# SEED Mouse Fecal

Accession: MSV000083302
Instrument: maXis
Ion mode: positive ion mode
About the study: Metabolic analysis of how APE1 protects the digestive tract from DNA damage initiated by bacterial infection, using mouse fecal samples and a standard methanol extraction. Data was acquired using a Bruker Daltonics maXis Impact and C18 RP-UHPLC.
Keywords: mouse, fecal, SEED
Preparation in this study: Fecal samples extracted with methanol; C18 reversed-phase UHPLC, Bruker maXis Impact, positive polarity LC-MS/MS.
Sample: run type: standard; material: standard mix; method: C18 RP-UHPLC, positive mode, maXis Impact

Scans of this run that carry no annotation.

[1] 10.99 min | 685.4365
mz[123.0419]=0.01; mz[685.4365]=1.00

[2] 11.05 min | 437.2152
mz[121.0615]=0.33; mz[123.0403]=1.00; mz[163.0734]=0.29; mz[165.0517]=0.43; mz[177.0865]=0.33; mz[179.0668]=0.51; mz[179.1027]=0.37; mz[181.0833]=0.43; mz[193.0842]=1.00; mz[195.0989]=0.36; mz[205.0822]=0.28; mz[207.0970]=0.25; mz[209.0760]=0.66; mz[223.0907]=0.30; mz[235.0948]=0.42; mz[235.1290]=0.40; mz[237.1096]=0.47; mz[251.0897]=0.35; mz[251.1244]=0.64; mz[255.1202]=0.35; mz[265.1074]=0.28; mz[267.1223]=0.32; mz[277.1417]=0.29; mz[307.1523]=0.42; mz[309.1652]=0.33; mz[367.1764]=0.27; mz[435.2302]=0.70; mz[435.3041]=0.48

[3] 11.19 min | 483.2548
mz[121.0620]=0.31; mz[123.0424]=0.73; mz[137.0560]=0.29; mz[163.0733]=0.16; mz[165.0515]=0.20; mz[177.0880]=0.16; mz[179.0664]=0.28; mz[179.1024]=0.22; mz[181.0819]=0.58; mz[193.0822]=0.24; mz[195.0980]=0.33; mz[197.0776]=0.18; mz[209.0771]=0.29; mz[221.1146]=0.24; mz[223.0926]=0.25; mz[235.1290]=0.31; mz[237.1088]=0.50; mz[251.1225]=0.27; mz[253.1404]=0.16; mz[255.1218]=0.19; mz[265.1041]=0.17; mz[267.1200]=0.27; mz[291.1582]=0.17; mz[295.1532]=0.37; mz[323.1410]=0.17; mz[353.1949]=0.16; mz[481.2545]=1.00; mz[483.2539]=0.22

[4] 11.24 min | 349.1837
mz[123.0421]=0.05; mz[163.0742]=0.02; mz[165.0881]=0.02; mz[177.0886]=0.01; mz[179.0660]=0.02; mz[179.1029]=0.01; mz[181.0816]=0.02; mz[191.0652]=0.01; mz[193.0806]=0.02; mz[207.0998]=0.01; mz[221.1135]=0.01; mz[223.0920]=0.02; mz[235.0931]=0.04; mz[235.1325]=0.01; mz[237.1104]=0.02; mz[247.1337]=0.01; mz[249.1458]=0.02; mz[263.1285]=0.01; mz[281.1313]=0.01; mz[289.1414]=0.03; mz[291.1201]=0.02; mz[291.1570]=0.07; mz[293.1341]=0.06; mz[293.1703]=0.02; mz[331.1873]=0.01; mz[347.1797]=0.05; mz[347.2538]=0.04; mz[349.1831]=1.00

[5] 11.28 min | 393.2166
mz[123.0410]=0.49; mz[137.0562]=0.24; mz[165.0870]=0.31; mz[181.0826]=0.28; mz[191.0278]=0.24; mz[193.0825]=0.55; mz[203.1034]=0.21; mz[205.0805]=0.31; mz[207.0969]=0.29; mz[209.0787]=0.56; mz[221.1110]=0.24; mz[223.0926]=0.59; mz[235.0949]=0.45; mz[235.1306]=0.43; mz[237.1090]=0.57; mz[267.1186]=0.23; mz[277.1771]=0.27; mz[303.2275]=0.25; mz[307.1466]=0.23; mz[319.1920]=0.25; mz[323.1467]=0.34; mz[333.1660]=0.59; mz[333.2024]=0.47; mz[335.1800]=0.46; mz[335.2190]=0.22; mz[337.1742]=0.23; mz[391.2044]=0.45; mz[391.2464]=1.00

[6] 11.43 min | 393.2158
mz[123.0413]=0.57; mz[177.0853]=0.34; mz[179.0649]=0.29; mz[179.1029]=0.32; mz[181.0827]=0.55; mz[191.0300]=0.32; mz[191.0664]=0.40; mz[193.0826]=0.58; mz[207.0996]=0.49; mz[207.1353]=0.29; mz[209.0770]=0.74; mz[221.1150]=0.38; mz[221.1544]=0.24; mz[223.0947]=0.42; mz[235.1344]=0.28; mz[237.1092]=0.29; mz[263.1586]=0.38; mz[267.1178]=0.47; mz[279.1595]=0.50; mz[281.1344]=0.26; mz[291.1613]=0.39; mz[293.1765]=0.28; mz[323.1470]=0.25; mz[333.1656]=0.30; mz[333.2029]=0.61; mz[335.1815]=0.48; mz[391.2010]=0.87; mz[391.2480]=1.00

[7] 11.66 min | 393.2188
mz[123.0415]=1.00; mz[179.0680]=0.35; mz[179.1040]=0.29; mz[181.0834]=0.55; mz[183.0616]=0.28; mz[187.0320]=0.33; mz[191.0664]=0.34; mz[193.0832]=0.71; mz[209.0784]=0.65; mz[221.1112]=0.36; mz[223.0930]=0.69; mz[235.1250]=0.35; mz[249.1049]=0.40; mz[251.0838]=0.37; mz[251.1209]=0.37; mz[263.1594]=0.33; mz[265.1058]=0.26; mz[275.1597]=0.27; mz[277.1448]=0.29; mz[277.1759]=0.49; mz[307.1500]=0.35; mz[323.1472]=0.34; mz[333.2029]=0.81; mz[335.1856]=0.55; mz[377.1849]=0.30; mz[391.2057]=0.95; mz[391.2450]=1.00; mz[391.2871]=0.33

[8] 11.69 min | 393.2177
mz[123.0416]=0.61; mz[179.0685]=0.32; mz[181.0815]=0.44; mz[191.0687]=0.28; mz[193.0824]=0.89; mz[194.0887]=0.37; mz[203.1024]=0.31; mz[205.1200]=0.39; mz[209.0790]=0.79; mz[219.0979]=0.33; mz[221.1133]=0.53; mz[223.0957]=0.56; mz[224.0987]=0.31; mz[237.1065]=0.52; mz[249.1123]=0.29; mz[251.1263]=0.27; mz[263.1649]=0.31; mz[267.1203]=0.36; mz[277.1769]=0.37; mz[279.1186]=0.41; mz[279.1581]=0.52; mz[319.1823]=0.36; mz[331.1867]=0.27; mz[333.1674]=0.50; mz[333.2029]=0.66; mz[335.1791]=0.65; mz[391.2041]=1.00; mz[391.2426]=0.95

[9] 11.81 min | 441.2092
mz[121.0614]=0.29; mz[123.0418]=1.00; mz[137.0564]=0.37; mz[163.0727]=0.13; mz[177.0894]=0.15; mz[179.0686]=0.18; mz[179.1046]=0.20; mz[181.0831]=0.51; mz[183.0619]=0.24; mz[193.0835]=0.35; mz[195.0990]=0.31; mz[197.0775]=0.24; mz[209.0764]=0.28; mz[221.1149]=0.19; mz[223.0941]=0.20; mz[235.1298]=0.24; mz[237.1095]=0.38; mz[237.1436]=0.13; mz[251.0878]=0.11; mz[251.1239]=0.32; mz[255.1188]=0.43; mz[267.1194]=0.23; mz[293.1369]=0.11; mz[295.1476]=0.19; mz[309.1654]=0.20; mz[311.1447]=0.16; mz[438.2131]=0.12; mz[439.2296]=0.19

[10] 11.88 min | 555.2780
mz[121.0620]=0.22; mz[123.0411]=1.00; mz[137.0575]=0.44; mz[163.0726]=0.21; mz[179.1040]=0.20; mz[181.0837]=0.60; mz[183.0634]=0.23; mz[193.0804]=0.29; mz[195.0991]=0.51; mz[197.0771]=0.29; mz[209.0789]=0.44; mz[221.1139]=0.41; mz[223.0918]=0.26; mz[235.1287]=0.21; mz[237.1089]=0.73; mz[251.1250]=0.27; mz[253.1047]=0.20; mz[253.1373]=0.29; mz[255.1191]=0.36; mz[267.1202]=0.24; mz[309.1314]=0.28; mz[311.1451]=0.31; mz[325.1594]=0.20; mz[351.1799]=0.20; mz[551.6323]=0.23; mz[552.6429]=0.31; mz[553.2900]=0.44; mz[553.3719]=0.31

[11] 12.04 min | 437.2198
mz[121.0626]=0.46; mz[123.0425]=1.00; mz[165.0874]=0.49; mz[177.0896]=0.26; mz[179.0685]=0.24; mz[179.1045]=0.54; mz[181.0843]=0.54; mz[183.0605]=0.26; mz[191.0692]=0.34; mz[193.0825]=0.77; mz[195.0981]=0.43; mz[197.0763]=0.27; mz[207.0962]=0.30; mz[209.0780]=0.57; mz[210.0831]=0.24; mz[223.0916]=0.52; mz[235.0934]=0.26; mz[235.1277]=0.47; mz[237.1107]=0.50; mz[249.1066]=0.24; mz[251.1237]=0.55; mz[267.1186]=0.31; mz[277.1424]=0.31; mz[307.1519]=0.45; mz[375.2514]=0.26; mz[377.2362]=0.26; mz[435.2210]=0.72; mz[435.2633]=0.47

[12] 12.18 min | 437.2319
mz[101.0718]=0.03; mz[103.0119]=0.03; mz[123.0406]=0.06; mz[123.0802]=0.03; mz[137.0562]=0.03; mz[165.0883]=0.03; mz[180.1007]=0.03; mz[181.0853]=0.04; mz[184.8879]=0.21; mz[185.8894]=0.04; mz[195.1013]=0.02; mz[209.0746]=0.02; mz[211.0955]=0.03; mz[215.1435]=0.03; mz[235.1288]=0.03; mz[239.0854]=0.03; mz[251.1222]=0.03; mz[252.8782]=0.02; mz[265.1056]=0.03; mz[265.1385]=0.02; mz[307.1547]=0.04; mz[371.1637]=0.05; mz[435.2213]=0.09; mz[437.2348]=1.00
